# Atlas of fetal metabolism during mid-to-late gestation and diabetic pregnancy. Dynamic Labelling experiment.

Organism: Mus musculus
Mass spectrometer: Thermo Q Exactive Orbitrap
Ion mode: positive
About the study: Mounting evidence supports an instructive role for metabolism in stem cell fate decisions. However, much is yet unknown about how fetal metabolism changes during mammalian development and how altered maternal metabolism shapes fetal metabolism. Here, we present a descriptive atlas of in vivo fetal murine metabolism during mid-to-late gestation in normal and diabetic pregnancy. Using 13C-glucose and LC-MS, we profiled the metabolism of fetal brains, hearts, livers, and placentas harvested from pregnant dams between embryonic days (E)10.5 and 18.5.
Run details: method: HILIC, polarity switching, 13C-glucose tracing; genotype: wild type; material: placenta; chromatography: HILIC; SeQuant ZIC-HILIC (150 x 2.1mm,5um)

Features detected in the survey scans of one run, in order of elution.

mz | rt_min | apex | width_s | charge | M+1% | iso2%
530.406 | 25.91 | 3.9e3 | 172 | - | - | -
199.096 | 25.91 | 3.0e3 | 144 | - | - | -
802.782 | 25.91 | 2.5e3 | 31 | - | - | -
214.180 | 25.91 | 2.4e3 | 20 | - | - | -
212.084 | 25.97 | 8.2e3 | 48 | - | - | -
457.415 | 25.97 | 3.4e3 | 120 | - | - | -
499.406 | 25.97 | 3.2e3 | 24 | - | - | -
137.025 | 25.97 | 2.6e3 | 31 | - | - | -
198.185 | 25.97 | 2.2e3 | 55 | - | - | -
552.388 | 26.02 | 4.7e3 | 123 | - | - | -
448.849 | 26.02 | 3.2e3 | 41 | - | - | -
149.132 | 26.02 | 3.0e3 | 24 | - | - | -
526.430 | 26.02 | 3.0e3 | 93 | - | - | -
371.314 | 26.02 | 2.6e3 | 14 | - | - | -
216.080 | 26.02 | 2.4e3 | 20 | - | - | -
95.086 | 26.08 | 7.8e4 | 24 | - | - | -
866.726 | 26.08 | 3.5e3 | 48 | - | - | -
72.045 | 26.08 | 2.7e3 | 151 | - | - | -
120.056 | 26.08 | 2.5e3 | 31 | - | - | -
138.091 | 26.08 | 2.3e3 | 35 | - | - | -
212.105 | 26.14 | 7.3e3 | 41 | - | - | -
700.765 | 26.14 | 3.6e3 | 58 | - | - | -
291.169 | 26.14 | 2.9e3 | 76 | - | - | -
463.146 | 26.14 | 2.7e3 | 65 | - | - | -
112.129 | 26.14 | 2.5e3 | 51 | - | - | -
188.027 | 26.14 | 2.4e3 | 34 | - | - | -
128.948 | 26.20 | 3.2e4 | 65 | - | - | -
623.827 | 26.20 | 5.3e3 | 110 | - | - | -
447.346 | 26.20 | 4.0e3 | 230 | - | - | -
665.819 | 26.20 | 3.6e3 | 41 | - | - | -
255.231 | 26.20 | 2.9e3 | 186 | - | - | -
154.044 | 26.20 | 2.8e3 | 92 | - | - | -
95.086 | 26.26 | 8.0e4 | 44 | - | - | -
541.398 | 26.26 | 4.6e3 | 124 | - | - | -
130.032 | 26.26 | 3.5e3 | 52 | - | - | -
813.773 | 26.26 | 3.1e3 | 17 | - | - | -
206.066 | 26.26 | 3.0e3 | 103 | - | - | -
173.136 | 26.26 | 2.8e3 | 72 | - | - | -
214.028 | 26.26 | 2.4e3 | 21 | - | - | -
212.164 | 26.31 | 3.1e3 | 51 | - | - | -
822.740 | 26.31 | 2.8e3 | 44 | - | - | -
214.983 | 26.31 | 2.7e3 | 24 | - | - | -
376.258 | 26.31 | 2.6e3 | 48 | - | - | -
113.111 | 26.31 | 2.0e3 | 24 | - | - | -
866.757 | 26.37 | 3.3e3 | 41 | - | - | -
126.055 | 26.43 | 2.5e3 | 24 | - | - | -
212.105 | 26.48 | 6.5e3 | 27 | - | - | -
438.377 | 26.48 | 2.9e3 | 92 | - | - | -
319.894 | 26.48 | 2.5e3 | 34 | - | - | -
398.884 | 26.48 | 2.5e3 | 34 | - | - | -
185.117 | 26.54 | 3.2e3 | 27 | - | - | -
258.242 | 26.54 | 2.7e3 | 24 | - | - | -
336.179 | 26.54 | 2.5e3 | 27 | - | - | -
105.074 | 26.54 | 2.3e3 | 48 | - | - | -
202.216 | 26.60 | 1.0e4 | 21 | - | - | -
581.836 | 26.60 | 5.1e3 | 144 | - | - | -
645.809 | 26.60 | 4.6e3 | 152 | - | - | -
487.841 | 26.60 | 4.5e3 | 99 | - | - | -
204.123 | 26.60 | 3.8e3 | 17 | - | - | -
103.956 | 26.60 | 3.5e3 | 89 | - | - | -
793.764 | 26.60 | 3.4e3 | 48 | - | - | -
990.756 | 26.60 | 3.4e3 | 48 | - | - | -
888.739 | 26.60 | 3.1e3 | 34 | - | - | -
244.190 | 26.60 | 2.4e3 | 21 | - | - | -
195.138 | 26.65 | 3.8e3 | 48 | - | - | -
718.800 | 26.65 | 3.1e3 | 79 | - | - | -
699.794 | 26.65 | 2.7e3 | 24 | - | - | -
283.102 | 26.65 | 2.7e3 | 51 | - | - | -
128.949 | 26.71 | 3.7e4 | 65 | - | - | -
212.084 | 26.71 | 7.6e3 | 28 | - | - | -
910.719 | 26.71 | 3.1e3 | 72 | - | - | -
126.066 | 26.71 | 2.7e3 | 45 | - | - | -
463.952 | 26.77 | 3.2e3 | 223 | - | - | -
272.258 | 26.77 | 2.7e3 | 65 | - | - | -
280.161 | 26.77 | 2.6e3 | 24 | - | - | -
128.949 | 26.83 | 3.8e4 | 31 | - | - | -
678.778 | 26.83 | 3.8e3 | 45 | - | - | -
488.415 | 26.83 | 3.7e3 | 233 | - | - | -
187.107 | 26.83 | 2.5e3 | 31 | - | - | -
113.118 | 26.88 | 7.2e3 | 202 | - | - | -
625.784 | 26.88 | 6.1e3 | 55 | - | - | -
848.718 | 26.88 | 4.2e3 | 113 | - | - | -
304.299 | 26.88 | 4.2e3 | 31 | - | - | -
253.179 | 26.88 | 3.4e3 | 141 | - | - | -
800.809 | 26.88 | 3.4e3 | 131 | - | - | -
137.025 | 26.88 | 3.2e3 | 24 | - | - | -
288.143 | 26.88 | 3.0e3 | 35 | - | - | -
771.783 | 26.88 | 2.9e3 | 41 | - | - | -
212.105 | 26.94 | 6.9e3 | 31 | - | - | -
314.304 | 26.94 | 3.2e3 | 55 | - | - | -
133.086 | 26.94 | 2.5e3 | 24 | - | - | -
128.948 | 27.06 | 4.2e4 | 27 | - | - | -
112.108 | 27.06 | 3.3e4 | 66 | - | - | -
539.845 | 27.11 | 2.8e3 | 41 | - | - | -
274.894 | 27.17 | 4.7e3 | 14 | - | - | -
393.863 | 27.17 | 4.4e3 | 155 | - | - | -
261.159 | 27.17 | 3.7e3 | 38 | - | - | -
242.158 | 27.17 | 3.1e3 | 46 | - | - | -
110.105 | 27.17 | 2.9e3 | 49 | - | - | -
132.065 | 27.17 | 2.9e3 | 24 | - | - | -
432.279 | 27.17 | 2.8e3 | 113 | - | - | -
98.071 | 27.17 | 2.1e3 | 24 | - | - | -
212.084 | 27.23 | 7.9e3 | 46 | - | - | -
98.984 | 27.23 | 4.1e3 | 41 | - | - | -
126.055 | 27.23 | 2.7e3 | 31 | - | - | -
128.963 | 27.28 | 6.3e3 | 83 | - | - | -
140.070 | 27.28 | 3.6e3 | 42 | - | - | -
157.122 | 27.28 | 3.6e3 | 38 | - | - | -
835.754 | 27.28 | 3.4e3 | 21 | - | - | -
101.071 | 27.28 | 3.3e3 | 45 | - | - | -
78.956 | 27.28 | 3.1e3 | 24 | - | - | -
115.050 | 27.28 | 2.6e3 | 21 | - | - | -
552.389 | 27.28 | 2.5e3 | 55 | - | - | -
438.378 | 27.34 | 3.0e3 | 35 | - | - | -
225.184 | 27.34 | 2.5e3 | 28 | - | - | -
132.077 | 27.40 | 3.6e3 | 151 | - | - | -
824.763 | 27.40 | 3.2e3 | 14 | - | - | -
718.800 | 27.40 | 2.9e3 | 35 | - | - | -
171.101 | 27.40 | 2.7e3 | 21 | - | - | -
95.086 | 27.46 | 8.7e4 | 73 | - | - | -
740.781 | 27.46 | 5.7e3 | 104 | - | - | -
150.112 | 27.46 | 3.8e3 | 189 | - | - | -
223.169 | 27.46 | 2.8e3 | 79 | - | - | -
793.764 | 27.52 | 3.1e3 | 31 | - | - | -
156.102 | 27.52 | 2.8e3 | 41 | - | - | -
88.040 | 27.52 | 2.8e3 | 24 | - | - | -
174.185 | 27.52 | 2.8e3 | 25 | - | - | -
274.894 | 27.57 | 5.4e3 | 21 | - | - | -
319.894 | 27.57 | 2.8e3 | 17 | - | - | -
195.138 | 27.63 | 3.2e3 | 45 | - | - | -
530.406 | 27.63 | 2.4e3 | 17 | - | - | -
128.933 | 27.70 | 4.2e3 | 21 | - | - | -
